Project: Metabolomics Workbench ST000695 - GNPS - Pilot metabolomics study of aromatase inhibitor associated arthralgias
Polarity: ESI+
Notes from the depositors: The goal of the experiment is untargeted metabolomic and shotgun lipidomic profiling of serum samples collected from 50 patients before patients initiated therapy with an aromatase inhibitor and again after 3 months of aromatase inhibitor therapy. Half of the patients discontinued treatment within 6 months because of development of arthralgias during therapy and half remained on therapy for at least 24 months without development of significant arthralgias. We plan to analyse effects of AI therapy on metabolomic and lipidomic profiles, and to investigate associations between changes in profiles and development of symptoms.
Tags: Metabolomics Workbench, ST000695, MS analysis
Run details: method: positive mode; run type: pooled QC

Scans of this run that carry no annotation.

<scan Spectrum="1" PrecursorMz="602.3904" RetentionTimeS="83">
<ions>
<pt mass="104.108" y="4"/>
<pt mass="184.074" y="11"/>
<pt mass="526.329" y="5"/>
<pt mass="544.339" y="100"/>
<pt mass="602.387" y="8"/>
</ions>
</scan>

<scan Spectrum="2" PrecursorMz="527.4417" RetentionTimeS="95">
<ions>
<pt mass="59.064" y="17"/>
<pt mass="99.080" y="1"/>
<pt mass="113.096" y="7"/>
<pt mass="184.073" y="6"/>
<pt mass="476.224" y="2"/>
<pt mass="518.331" y="6"/>
<pt mass="527.438" y="100"/>
</ions>
</scan>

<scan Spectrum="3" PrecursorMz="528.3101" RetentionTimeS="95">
<ions>
<pt mass="59.065" y="3"/>
<pt mass="105.071" y="2"/>
<pt mass="175.140" y="5"/>
<pt mass="213.149" y="2"/>
<pt mass="261.168" y="3"/>
<pt mass="279.226" y="4"/>
<pt mass="356.298" y="3"/>
<pt mass="387.286" y="34"/>
<pt mass="493.381" y="6"/>
<pt mass="510.295" y="14"/>
<pt mass="510.317" y="3"/>
<pt mass="511.346" y="6"/>
<pt mass="511.380" y="4"/>
<pt mass="528.305" y="100"/>
</ions>
</scan>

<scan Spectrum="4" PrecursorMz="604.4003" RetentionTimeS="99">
<ions>
<pt mass="184.074" y="11"/>
<pt mass="528.345" y="4"/>
<pt mass="546.354" y="100"/>
</ions>
</scan>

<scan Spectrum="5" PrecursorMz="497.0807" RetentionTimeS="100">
<ions>
<pt mass="86.098" y="5"/>
<pt mass="104.108" y="24"/>
<pt mass="105.111" y="5"/>
<pt mass="125.000" y="6"/>
<pt mass="184.074" y="100"/>
<pt mass="185.076" y="25"/>
<pt mass="314.277" y="5"/>
<pt mass="478.328" y="7"/>
<pt mass="479.333" y="37"/>
</ions>
</scan>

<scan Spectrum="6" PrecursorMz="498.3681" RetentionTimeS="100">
<ions>
<pt mass="86.098" y="6"/>
<pt mass="104.108" y="29"/>
<pt mass="105.111" y="11"/>
<pt mass="106.113" y="3"/>
<pt mass="125.000" y="7"/>
<pt mass="184.073" y="100"/>
<pt mass="185.077" y="46"/>
<pt mass="186.078" y="33"/>
<pt mass="315.281" y="5"/>
<pt mass="480.335" y="56"/>
<pt mass="496.750" y="4"/>
</ions>
</scan>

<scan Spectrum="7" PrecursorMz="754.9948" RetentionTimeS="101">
<ions>
<pt mass="104.108" y="6"/>
<pt mass="184.075" y="10"/>
<pt mass="459.245" y="25"/>
<pt mass="478.325" y="8"/>
<pt mass="496.340" y="84"/>
<pt mass="497.357" y="3"/>
<pt mass="518.320" y="100"/>
<pt mass="754.990" y="47"/>
</ions>
</scan>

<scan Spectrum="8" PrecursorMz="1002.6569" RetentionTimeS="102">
<ions>
<pt mass="104.107" y="1"/>
<pt mass="459.250" y="1"/>
<pt mass="478.327" y="2"/>
<pt mass="496.340" y="17"/>
<pt mass="510.354" y="2"/>
<pt mass="518.321" y="6"/>
<pt mass="534.296" y="3"/>
<pt mass="754.989" y="2"/>
<pt mass="991.669" y="34"/>
<pt mass="1002.658" y="100"/>
</ions>
</scan>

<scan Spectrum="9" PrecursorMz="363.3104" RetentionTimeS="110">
<ions>
<pt mass="59.062" y="7"/>
<pt mass="89.061" y="29"/>
<pt mass="133.087" y="19"/>
<pt mass="167.016" y="6"/>
<pt mass="177.116" y="14"/>
<pt mass="195.122" y="100"/>
<pt mass="198.982" y="9"/>
<pt mass="198.992" y="9"/>
<pt mass="242.979" y="6"/>
<pt mass="309.225" y="8"/>
<pt mass="321.229" y="14"/>
<pt mass="327.234" y="17"/>
<pt mass="345.247" y="10"/>
<pt mass="363.307" y="57"/>
</ions>
</scan>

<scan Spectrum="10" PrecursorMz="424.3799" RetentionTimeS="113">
<ions>
<pt mass="89.061" y="17"/>
<pt mass="133.086" y="23"/>
<pt mass="177.112" y="6"/>
<pt mass="195.123" y="4"/>
<pt mass="239.149" y="100"/>
<pt mass="407.336" y="56"/>
</ions>
</scan>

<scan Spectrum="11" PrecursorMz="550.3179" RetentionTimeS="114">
<ions>
<pt mass="59.063" y="3"/>
<pt mass="119.087" y="11"/>
<pt mass="133.062" y="1"/>
<pt mass="133.068" y="2"/>
<pt mass="184.073" y="25"/>
<pt mass="195.035" y="2"/>
<pt mass="237.165" y="8"/>
<pt mass="309.141" y="3"/>
<pt mass="413.206" y="2"/>
<pt mass="491.236" y="2"/>
<pt mass="533.181" y="5"/>
<pt mass="533.287" y="32"/>
<pt mass="533.414" y="2"/>
<pt mass="550.322" y="100"/>
</ions>
</scan>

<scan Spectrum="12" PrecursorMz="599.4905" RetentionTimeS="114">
<ions>
<pt mass="59.063" y="8"/>
<pt mass="237.081" y="3"/>
<pt mass="319.195" y="100"/>
<pt mass="337.205" y="15"/>
<pt mass="599.492" y="39"/>
</ions>
</scan>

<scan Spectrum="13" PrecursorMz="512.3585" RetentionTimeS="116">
<ions>
<pt mass="133.087" y="2"/>
<pt mass="184.073" y="32"/>
<pt mass="185.078" y="14"/>
<pt mass="186.079" y="9"/>
<pt mass="327.203" y="7"/>
<pt mass="431.384" y="3"/>
<pt mass="441.363" y="2"/>
<pt mass="441.374" y="2"/>
<pt mass="459.381" y="10"/>
<pt mass="477.389" y="13"/>
<pt mass="494.347" y="3"/>
<pt mass="495.161" y="3"/>
<pt mass="495.403" y="17"/>
<pt mass="512.360" y="100"/>
</ions>
</scan>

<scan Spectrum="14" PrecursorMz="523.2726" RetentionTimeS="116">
<ions>
<pt mass="59.063" y="4"/>
<pt mass="86.098" y="5"/>
<pt mass="104.109" y="21"/>
<pt mass="105.111" y="6"/>
<pt mass="125.001" y="6"/>
<pt mass="184.074" y="100"/>
<pt mass="185.077" y="27"/>
<pt mass="340.293" y="5"/>
<pt mass="446.269" y="3"/>
<pt mass="505.346" y="52"/>
<pt mass="521.680" y="5"/>
</ions>
</scan>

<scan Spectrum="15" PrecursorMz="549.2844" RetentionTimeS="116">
<ions>
<pt mass="59.064" y="12"/>
<pt mass="104.109" y="3"/>
<pt mass="105.109" y="1"/>
<pt mass="184.075" y="9"/>
<pt mass="185.078" y="5"/>
<pt mass="195.035" y="2"/>
<pt mass="435.176" y="4"/>
<pt mass="485.269" y="1"/>
<pt mass="489.232" y="1"/>
<pt mass="490.228" y="4"/>
<pt mass="490.249" y="3"/>
<pt mass="531.365" y="8"/>
<pt mass="532.267" y="1"/>
<pt mass="549.288" y="100"/>
</ions>
</scan>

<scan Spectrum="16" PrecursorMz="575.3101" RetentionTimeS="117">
<ions>
<pt mass="59.065" y="11"/>
<pt mass="59.079" y="2"/>
<pt mass="119.088" y="3"/>
<pt mass="195.039" y="2"/>
<pt mass="279.222" y="1"/>
<pt mass="289.145" y="1"/>
<pt mass="408.208" y="2"/>
<pt mass="416.224" y="1"/>
<pt mass="421.205" y="1"/>
<pt mass="461.360" y="2"/>
<pt mass="485.282" y="1"/>
<pt mass="557.457" y="12"/>
<pt mass="558.298" y="6"/>
<pt mass="575.314" y="100"/>
</ions>
</scan>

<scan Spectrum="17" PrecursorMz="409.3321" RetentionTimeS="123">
<ions>
<pt mass="71.091" y="7"/>
<pt mass="151.077" y="13"/>
<pt mass="163.074" y="9"/>
<pt mass="165.094" y="11"/>
<pt mass="177.091" y="11"/>
<pt mass="179.108" y="6"/>
<pt mass="191.106" y="7"/>
<pt mass="205.123" y="7"/>
<pt mass="251.165" y="5"/>
<pt mass="265.184" y="9"/>
<pt mass="279.028" y="11"/>
<pt mass="279.198" y="9"/>
<pt mass="307.220" y="5"/>
<pt mass="409.333" y="100"/>
</ions>
</scan>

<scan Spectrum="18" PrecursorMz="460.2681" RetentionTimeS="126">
<ions>
<pt mass="119.087" y="36"/>
<pt mass="129.056" y="3"/>
<pt mass="135.079" y="11"/>
<pt mass="281.135" y="5"/>
<pt mass="363.310" y="4"/>
<pt mass="397.205" y="4"/>
<pt mass="403.081" y="10"/>
<pt mass="403.107" y="2"/>
<pt mass="415.209" y="65"/>
<pt mass="417.231" y="12"/>
<pt mass="419.118" y="4"/>
<pt mass="437.119" y="3"/>
<pt mass="447.111" y="7"/>
<pt mass="460.269" y="100"/>
</ions>
</scan>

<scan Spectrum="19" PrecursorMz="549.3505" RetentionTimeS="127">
<ions>
<pt mass="119.086" y="24"/>
<pt mass="120.089" y="8"/>
<pt mass="133.064" y="5"/>
<pt mass="184.074" y="4"/>
<pt mass="263.128" y="5"/>
<pt mass="264.132" y="4"/>
<pt mass="398.204" y="7"/>
<pt mass="412.182" y="3"/>
<pt mass="490.241" y="5"/>
<pt mass="532.277" y="100"/>
</ions>
</scan>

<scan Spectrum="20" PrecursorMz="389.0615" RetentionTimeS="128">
<ions>
<pt mass="116.967" y="25"/>
<pt mass="134.980" y="4"/>
<pt mass="195.036" y="100"/>
<pt mass="371.053" y="18"/>
<pt mass="389.057" y="4"/>
</ions>
</scan>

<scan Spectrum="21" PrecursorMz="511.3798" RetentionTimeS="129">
<ions>
<pt mass="86.098" y="5"/>
<pt mass="104.108" y="24"/>
<pt mass="105.111" y="7"/>
<pt mass="125.000" y="7"/>
<pt mass="184.074" y="100"/>
<pt mass="185.077" y="27"/>
<pt mass="328.292" y="7"/>
<pt mass="455.137" y="38"/>
<pt mass="493.345" y="52"/>
<pt mass="509.725" y="3"/>
</ions>
</scan>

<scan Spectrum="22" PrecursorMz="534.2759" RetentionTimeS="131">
<ions>
<pt mass="244.996" y="5"/>
<pt mass="321.028" y="7"/>
<pt mass="377.092" y="19"/>
<pt mass="433.154" y="100"/>
<pt mass="489.217" y="6"/>
<pt mass="534.274" y="53"/>
</ions>
</scan>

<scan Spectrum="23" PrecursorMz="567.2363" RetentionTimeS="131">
<ions>
<pt mass="59.063" y="22"/>
<pt mass="184.077" y="1"/>
<pt mass="419.180" y="7"/>
<pt mass="509.384" y="15"/>
<pt mass="526.254" y="7"/>
<pt mass="532.446" y="9"/>
<pt mass="532.456" y="3"/>
<pt mass="567.238" y="100"/>
</ions>
</scan>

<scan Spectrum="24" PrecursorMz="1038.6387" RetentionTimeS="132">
<ions>
<pt mass="119.086" y="5"/>
<pt mass="397.199" y="4"/>
<pt mass="398.207" y="4"/>
<pt mass="508.375" y="100"/>
<pt mass="531.273" y="37"/>
<pt mass="532.278" y="82"/>
<pt mass="533.279" y="68"/>
<pt mass="548.298" y="17"/>
<pt mass="549.303" y="30"/>
<pt mass="550.306" y="27"/>
<pt mass="1038.643" y="10"/>
</ions>
</scan>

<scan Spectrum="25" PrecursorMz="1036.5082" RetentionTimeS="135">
<ions>
<pt mass="119.086" y="4"/>
<pt mass="397.200" y="6"/>
<pt mass="531.276" y="100"/>
<pt mass="548.301" y="34"/>
<pt mass="1036.512" y="24"/>
</ions>
</scan>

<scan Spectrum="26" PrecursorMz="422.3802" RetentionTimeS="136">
<ions>
<pt mass="89.062" y="2"/>
<pt mass="133.086" y="2"/>
<pt mass="149.024" y="5"/>
<pt mass="195.038" y="4"/>
<pt mass="195.123" y="17"/>
<pt mass="239.143" y="1"/>
<pt mass="275.123" y="1"/>
<pt mass="299.196" y="1"/>
<pt mass="362.202" y="3"/>
<pt mass="369.308" y="1"/>
<pt mass="377.327" y="11"/>
<pt mass="387.334" y="3"/>
<pt mass="405.256" y="3"/>
<pt mass="422.385" y="100"/>
</ions>
</scan>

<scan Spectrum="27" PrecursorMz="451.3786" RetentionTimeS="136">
<ions>
<pt mass="59.064" y="14"/>
<pt mass="181.025" y="6"/>
<pt mass="245.002" y="7"/>
<pt mass="295.197" y="28"/>
<pt mass="313.201" y="9"/>
<pt mass="331.201" y="8"/>
<pt mass="355.205" y="15"/>
<pt mass="391.351" y="9"/>
<pt mass="395.150" y="5"/>
<pt mass="415.369" y="13"/>
<pt mass="433.362" y="17"/>
<pt mass="434.154" y="100"/>
<pt mass="434.212" y="20"/>
<pt mass="434.258" y="6"/>
</ions>
</scan>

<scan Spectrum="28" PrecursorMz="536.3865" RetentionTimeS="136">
<ions>
<pt mass="104.107" y="23"/>
<pt mass="184.074" y="100"/>
<pt mass="221.158" y="13"/>
<pt mass="279.229" y="30"/>
<pt mass="280.232" y="29"/>
<pt mass="353.304" y="14"/>
<pt mass="378.092" y="17"/>
<pt mass="379.090" y="15"/>
<pt mass="435.160" y="66"/>
<pt mass="465.377" y="25"/>
<pt mass="495.218" y="15"/>
<pt mass="501.391" y="65"/>
<pt mass="518.355" y="51"/>
<pt mass="519.402" y="80"/>
</ions>
</scan>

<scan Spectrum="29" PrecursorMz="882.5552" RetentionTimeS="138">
<ions>
<pt mass="195.123" y="37"/>
<pt mass="352.326" y="4"/>
<pt mass="377.326" y="67"/>
<pt mass="393.104" y="3"/>
<pt mass="394.353" y="100"/>
<pt mass="531.274" y="7"/>
<pt mass="532.278" y="17"/>
<pt mass="533.271" y="12"/>
<pt mass="533.293" y="5"/>
<pt mass="548.296" y="4"/>
<pt mass="549.303" y="10"/>
<pt mass="550.305" y="8"/>
<pt mass="865.578" y="4"/>
<pt mass="882.566" y="14"/>
</ions>
</scan>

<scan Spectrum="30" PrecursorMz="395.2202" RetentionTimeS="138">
<ions>
<pt mass="89.061" y="19"/>
<pt mass="133.086" y="15"/>
<pt mass="156.979" y="10"/>
<pt mass="170.998" y="11"/>
<pt mass="173.011" y="7"/>
<pt mass="177.111" y="9"/>
<pt mass="195.123" y="100"/>
<pt mass="196.127" y="66"/>
<pt mass="313.169" y="63"/>
<pt mass="331.179" y="10"/>
<pt mass="354.195" y="29"/>
<pt mass="372.208" y="7"/>
<pt mass="378.334" y="80"/>
<pt mass="395.226" y="18"/>
</ions>
</scan>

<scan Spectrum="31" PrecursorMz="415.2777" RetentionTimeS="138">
<ions>
<pt mass="119.085" y="3"/>
<pt mass="295.194" y="100"/>
<pt mass="313.205" y="26"/>
<pt mass="355.219" y="21"/>
<pt mass="373.229" y="4"/>
<pt mass="415.283" y="63"/>
</ions>
</scan>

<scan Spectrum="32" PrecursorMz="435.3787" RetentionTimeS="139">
<ions>
<pt mass="59.063" y="41"/>
<pt mass="229.001" y="7"/>
<pt mass="279.208" y="3"/>
<pt mass="279.235" y="3"/>
<pt mass="296.197" y="4"/>
<pt mass="314.978" y="4"/>
<pt mass="315.177" y="6"/>
<pt mass="373.234" y="2"/>
<pt mass="379.083" y="3"/>
<pt mass="379.103" y="10"/>
<pt mass="399.326" y="3"/>
<pt mass="417.340" y="3"/>
<pt mass="418.217" y="3"/>
<pt mass="435.374" y="100"/>
</ions>
</scan>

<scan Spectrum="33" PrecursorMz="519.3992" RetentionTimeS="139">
<ions>
<pt mass="238.142" y="3"/>
<pt mass="239.160" y="4"/>
<pt mass="295.193" y="6"/>
<pt mass="303.226" y="5"/>
<pt mass="325.287" y="3"/>
<pt mass="377.097" y="2"/>
<pt mass="378.098" y="3"/>
<pt mass="459.191" y="3"/>
<pt mass="460.250" y="13"/>
<pt mass="475.377" y="3"/>
<pt mass="501.407" y="6"/>
<pt mass="502.212" y="7"/>
<pt mass="517.749" y="5"/>
<pt mass="519.398" y="100"/>
</ions>
</scan>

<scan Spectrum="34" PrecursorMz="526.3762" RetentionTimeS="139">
<ions>
<pt mass="125.001" y="1"/>
<pt mass="133.087" y="1"/>
<pt mass="184.074" y="40"/>
<pt mass="185.077" y="16"/>
<pt mass="186.077" y="13"/>
<pt mass="327.201" y="4"/>
<pt mass="453.124" y="2"/>
<pt mass="508.366" y="4"/>
<pt mass="509.186" y="15"/>
<pt mass="509.410" y="3"/>
<pt mass="526.378" y="100"/>
</ions>
</scan>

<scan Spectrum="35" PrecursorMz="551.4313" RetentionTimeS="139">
<ions>
<pt mass="119.086" y="21"/>
<pt mass="120.088" y="11"/>
<pt mass="133.064" y="4"/>
<pt mass="238.168" y="6"/>
<pt mass="295.194" y="92"/>
<pt mass="313.205" y="25"/>
<pt mass="356.294" y="5"/>
<pt mass="357.294" y="7"/>
<pt mass="399.212" y="4"/>
<pt mass="414.198" y="7"/>
<pt mass="491.229" y="4"/>
<pt mass="510.194" y="6"/>
<pt mass="534.289" y="100"/>
<pt mass="551.437" y="61"/>
</ions>
</scan>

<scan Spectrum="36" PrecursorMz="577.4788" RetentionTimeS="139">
<ions>
<pt mass="119.086" y="32"/>
<pt mass="120.087" y="10"/>
<pt mass="133.064" y="6"/>
<pt mass="261.116" y="4"/>
<pt mass="263.128" y="8"/>
<pt mass="264.132" y="9"/>
<pt mass="398.209" y="18"/>
<pt mass="412.181" y="7"/>
<pt mass="523.452" y="5"/>
<pt mass="531.265" y="5"/>
<pt mass="532.278" y="100"/>
<pt mass="559.475" y="24"/>
<pt mass="560.312" y="6"/>
<pt mass="577.480" y="71"/>
</ions>
</scan>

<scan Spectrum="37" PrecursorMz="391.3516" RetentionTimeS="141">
<ions>
<pt mass="59.064" y="53"/>
<pt mass="116.968" y="6"/>
<pt mass="131.083" y="3"/>
<pt mass="149.024" y="39"/>
<pt mass="197.045" y="5"/>
<pt mass="197.061" y="4"/>
<pt mass="268.001" y="4"/>
<pt mass="279.159" y="5"/>
<pt mass="315.160" y="3"/>
<pt mass="356.069" y="6"/>
<pt mass="373.074" y="5"/>
<pt mass="374.198" y="3"/>
<pt mass="374.275" y="2"/>
<pt mass="391.357" y="100"/>
</ions>
</scan>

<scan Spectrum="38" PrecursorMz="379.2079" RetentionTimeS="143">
<ions>
<pt mass="149.024" y="30"/>
<pt mass="195.034" y="11"/>
<pt mass="198.958" y="9"/>
<pt mass="214.958" y="16"/>
<pt mass="217.020" y="13"/>
<pt mass="232.080" y="10"/>
<pt mass="249.055" y="61"/>
<pt mass="251.197" y="29"/>
<pt mass="256.967" y="11"/>
<pt mass="308.226" y="20"/>
<pt mass="326.234" y="100"/>
<pt mass="337.203" y="7"/>
<pt mass="344.243" y="34"/>
<pt mass="362.256" y="98"/>
</ions>
</scan>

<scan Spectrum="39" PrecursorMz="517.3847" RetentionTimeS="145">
<ions>
<pt mass="217.018" y="4"/>
<pt mass="223.049" y="5"/>
<pt mass="237.142" y="11"/>
<pt mass="237.154" y="4"/>
<pt mass="239.160" y="7"/>
<pt mass="241.201" y="4"/>
<pt mass="271.207" y="7"/>
<pt mass="279.115" y="6"/>
<pt mass="297.128" y="7"/>
<pt mass="349.064" y="4"/>
<pt mass="350.186" y="5"/>
<pt mass="405.125" y="21"/>
<pt mass="461.186" y="71"/>
<pt mass="517.386" y="100"/>
</ions>
</scan>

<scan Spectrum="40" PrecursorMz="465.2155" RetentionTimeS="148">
<ions>
<pt mass="119.084" y="6"/>
<pt mass="167.062" y="6"/>
<pt mass="197.072" y="10"/>
<pt mass="220.126" y="40"/>
<pt mass="223.145" y="19"/>
<pt mass="223.155" y="14"/>
<pt mass="225.071" y="14"/>
<pt mass="235.150" y="87"/>
<pt mass="237.161" y="28"/>
<pt mass="281.115" y="8"/>
<pt mass="299.119" y="5"/>
<pt mass="331.146" y="100"/>
<pt mass="424.169" y="8"/>
<pt mass="430.368" y="8"/>
</ions>
</scan>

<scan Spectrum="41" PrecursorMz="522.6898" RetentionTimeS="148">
<ions>
<pt mass="104.108" y="11"/>
<pt mass="116.980" y="3"/>
<pt mass="125.001" y="3"/>
<pt mass="184.073" y="100"/>
<pt mass="504.351" y="49"/>
<pt mass="506.364" y="8"/>
</ions>
</scan>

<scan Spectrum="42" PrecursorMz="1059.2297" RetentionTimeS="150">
<ions>
<pt mass="104.109" y="1"/>
<pt mass="506.362" y="1"/>
<pt mass="507.365" y="1"/>
<pt mass="524.373" y="8"/>
<pt mass="525.365" y="2"/>
<pt mass="539.392" y="1"/>
<pt mass="546.352" y="4"/>
<pt mass="547.355" y="1"/>
<pt mass="627.475" y="1"/>
<pt mass="797.538" y="1"/>
<pt mass="1047.736" y="17"/>
<pt mass="1048.730" y="15"/>
<pt mass="1049.739" y="1"/>
<pt mass="1059.221" y="100"/>
</ions>
</scan>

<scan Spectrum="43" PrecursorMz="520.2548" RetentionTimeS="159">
<ions>
<pt mass="147.020" y="6"/>
<pt mass="175.019" y="5"/>
<pt mass="184.072" y="5"/>
<pt mass="241.063" y="4"/>
<pt mass="321.027" y="49"/>
<pt mass="377.092" y="100"/>
<pt mass="433.156" y="40"/>
<pt mass="433.183" y="4"/>
<pt mass="447.184" y="5"/>
<pt mass="502.317" y="8"/>
<pt mass="503.231" y="96"/>
<pt mass="503.272" y="4"/>
<pt mass="503.405" y="3"/>
<pt mass="520.260" y="26"/>
</ions>
</scan>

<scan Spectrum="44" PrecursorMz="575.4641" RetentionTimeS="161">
<ions>
<pt mass="265.218" y="6"/>
<pt mass="279.230" y="8"/>
<pt mass="389.340" y="11"/>
<pt mass="403.359" y="21"/>
<pt mass="425.334" y="5"/>
<pt mass="461.350" y="4"/>
<pt mass="461.374" y="9"/>
<pt mass="515.232" y="20"/>
<pt mass="515.321" y="7"/>
<pt mass="521.429" y="5"/>
<pt mass="531.279" y="6"/>
<pt mass="539.445" y="21"/>
<pt mass="557.463" y="61"/>
<pt mass="575.462" y="100"/>
</ions>
</scan>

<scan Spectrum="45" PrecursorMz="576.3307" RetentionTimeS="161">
<ions>
<pt mass="119.085" y="30"/>
<pt mass="133.065" y="6"/>
<pt mass="263.127" y="11"/>
<pt mass="307.116" y="5"/>
<pt mass="397.201" y="13"/>
<pt mass="411.185" y="7"/>
<pt mass="531.272" y="100"/>
<pt mass="576.330" y="53"/>
</ions>
</scan>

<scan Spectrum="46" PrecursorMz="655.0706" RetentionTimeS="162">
<ions>
<pt mass="337.024" y="3"/>
<pt mass="393.086" y="4"/>
<pt mass="525.180" y="8"/>
<pt mass="526.184" y="11"/>
<pt mass="581.242" y="24"/>
<pt mass="582.245" y="34"/>
<pt mass="637.304" y="38"/>
<pt mass="638.306" y="100"/>
</ions>
</scan>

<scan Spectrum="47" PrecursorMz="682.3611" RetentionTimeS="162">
<ions>
<pt mass="393.087" y="1"/>
<pt mass="525.181" y="3"/>
<pt mass="581.241" y="12"/>
<pt mass="637.305" y="23"/>
<pt mass="682.364" y="100"/>
</ions>
</scan>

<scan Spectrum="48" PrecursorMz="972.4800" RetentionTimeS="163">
<ions>
<pt mass="581.243" y="17"/>
<pt mass="637.304" y="100"/>
<pt mass="638.310" y="5"/>
<pt mass="654.332" y="29"/>
<pt mass="972.485" y="16"/>
</ions>
</scan>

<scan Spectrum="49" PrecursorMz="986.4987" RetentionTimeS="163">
<ions>
<pt mass="525.184" y="5"/>
<pt mass="581.242" y="20"/>
<pt mass="637.306" y="100"/>
<pt mass="638.320" y="5"/>
<pt mass="654.330" y="15"/>
<pt mass="659.278" y="7"/>
<pt mass="660.290" y="3"/>
<pt mass="676.269" y="3"/>
<pt mass="682.363" y="71"/>
<pt mass="986.501" y="14"/>
</ions>
</scan>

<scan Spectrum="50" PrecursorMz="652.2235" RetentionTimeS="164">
<ions>
<pt mass="184.069" y="4"/>
<pt mass="579.239" y="5"/>
<pt mass="635.290" y="100"/>
<pt mass="635.329" y="7"/>
<pt mass="635.462" y="4"/>
</ions>
</scan>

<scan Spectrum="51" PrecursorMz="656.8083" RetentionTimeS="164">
<ions>
<pt mass="526.183" y="4"/>
<pt mass="527.188" y="9"/>
<pt mass="581.243" y="9"/>
<pt mass="582.247" y="10"/>
<pt mass="583.250" y="41"/>
<pt mass="584.253" y="4"/>
<pt mass="637.305" y="28"/>
<pt mass="638.310" y="4"/>
<pt mass="639.312" y="100"/>
<pt mass="640.314" y="12"/>
<pt mass="656.810" y="5"/>
</ions>
</scan>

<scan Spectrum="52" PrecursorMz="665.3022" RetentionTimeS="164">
<ions>
<pt mass="525.179" y="13"/>
<pt mass="528.190" y="10"/>
<pt mass="581.224" y="8"/>
<pt mass="581.246" y="18"/>
<pt mass="582.242" y="7"/>
<pt mass="583.252" y="7"/>
<pt mass="584.258" y="11"/>
<pt mass="637.305" y="100"/>
<pt mass="638.281" y="14"/>
<pt mass="638.309" y="38"/>
<pt mass="654.324" y="9"/>
<pt mass="654.346" y="14"/>
<pt mass="655.331" y="26"/>
<pt mass="665.305" y="20"/>
</ions>
</scan>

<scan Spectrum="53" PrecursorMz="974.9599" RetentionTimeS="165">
<ions>
<pt mass="581.241" y="16"/>
<pt mass="582.249" y="4"/>
<pt mass="637.303" y="100"/>
<pt mass="638.308" y="23"/>
<pt mass="639.314" y="15"/>
<pt mass="640.312" y="7"/>
<pt mass="654.334" y="16"/>
<pt mass="655.338" y="5"/>
<pt mass="659.286" y="69"/>
<pt mass="660.291" y="3"/>
<pt mass="974.962" y="61"/>
</ions>
</scan>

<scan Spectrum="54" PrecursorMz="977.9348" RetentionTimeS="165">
<ions>
<pt mass="637.299" y="4"/>
<pt mass="659.288" y="100"/>
<pt mass="659.794" y="8"/>
<pt mass="660.287" y="38"/>
<pt mass="661.294" y="4"/>
<pt mass="977.938" y="82"/>
</ions>
</scan>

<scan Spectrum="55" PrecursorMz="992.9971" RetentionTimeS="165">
<ions>
<pt mass="59.063" y="4"/>
<pt mass="525.172" y="3"/>
<pt mass="581.241" y="9"/>
<pt mass="637.303" y="100"/>
<pt mass="654.324" y="20"/>
<pt mass="654.352" y="5"/>
<pt mass="695.356" y="78"/>
<pt mass="992.993" y="11"/>
</ions>
</scan>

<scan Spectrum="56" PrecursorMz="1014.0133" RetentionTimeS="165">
<ions>
<pt mass="581.241" y="17"/>
<pt mass="582.252" y="10"/>
<pt mass="637.305" y="100"/>
<pt mass="638.308" y="42"/>
<pt mass="654.337" y="18"/>
<pt mass="659.269" y="10"/>
<pt mass="695.351" y="10"/>
<pt mass="736.405" y="67"/>
<pt mass="737.409" y="50"/>
<pt mass="974.419" y="10"/>
<pt mass="974.910" y="14"/>
<pt mass="974.951" y="12"/>
<pt mass="975.432" y="70"/>
<pt mass="1014.007" y="48"/>
</ions>
</scan>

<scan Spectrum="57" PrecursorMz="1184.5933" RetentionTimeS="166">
<ions>
<pt mass="397.201" y="5"/>
<pt mass="531.275" y="100"/>
<pt mass="548.301" y="8"/>
<pt mass="637.306" y="11"/>
<pt mass="654.330" y="4"/>
<pt mass="1184.599" y="38"/>
</ions>
</scan>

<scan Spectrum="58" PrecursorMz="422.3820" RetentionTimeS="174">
<ions>
<pt mass="89.062" y="12"/>
<pt mass="133.087" y="6"/>
<pt mass="151.096" y="17"/>
<pt mass="195.035" y="6"/>
<pt mass="319.284" y="100"/>
<pt mass="405.354" y="42"/>
<pt mass="422.383" y="36"/>
</ions>
</scan>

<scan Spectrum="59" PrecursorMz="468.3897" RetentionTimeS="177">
<ions>
<pt mass="115.077" y="7"/>
<pt mass="133.087" y="16"/>
<pt mass="283.175" y="47"/>
<pt mass="294.315" y="16"/>
<pt mass="295.320" y="7"/>
<pt mass="296.323" y="12"/>
<pt mass="397.324" y="8"/>
<pt mass="405.372" y="21"/>
<pt mass="415.353" y="35"/>
<pt mass="425.313" y="7"/>
<pt mass="433.367" y="57"/>
<pt mass="450.329" y="23"/>
<pt mass="451.369" y="43"/>
<pt mass="468.390" y="100"/>
</ions>
</scan>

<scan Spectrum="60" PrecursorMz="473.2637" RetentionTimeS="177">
<ions>
<pt mass="59.063" y="19"/>
<pt mass="88.076" y="1"/>
<pt mass="116.964" y="5"/>
<pt mass="145.098" y="2"/>
<pt mass="195.037" y="14"/>
<pt mass="237.087" y="2"/>
<pt mass="279.094" y="7"/>
<pt mass="306.193" y="3"/>
<pt mass="413.217" y="2"/>
<pt mass="413.236" y="2"/>
<pt mass="438.400" y="2"/>
<pt mass="455.306" y="2"/>
<pt mass="456.386" y="2"/>
<pt mass="473.266" y="100"/>
</ions>
</scan>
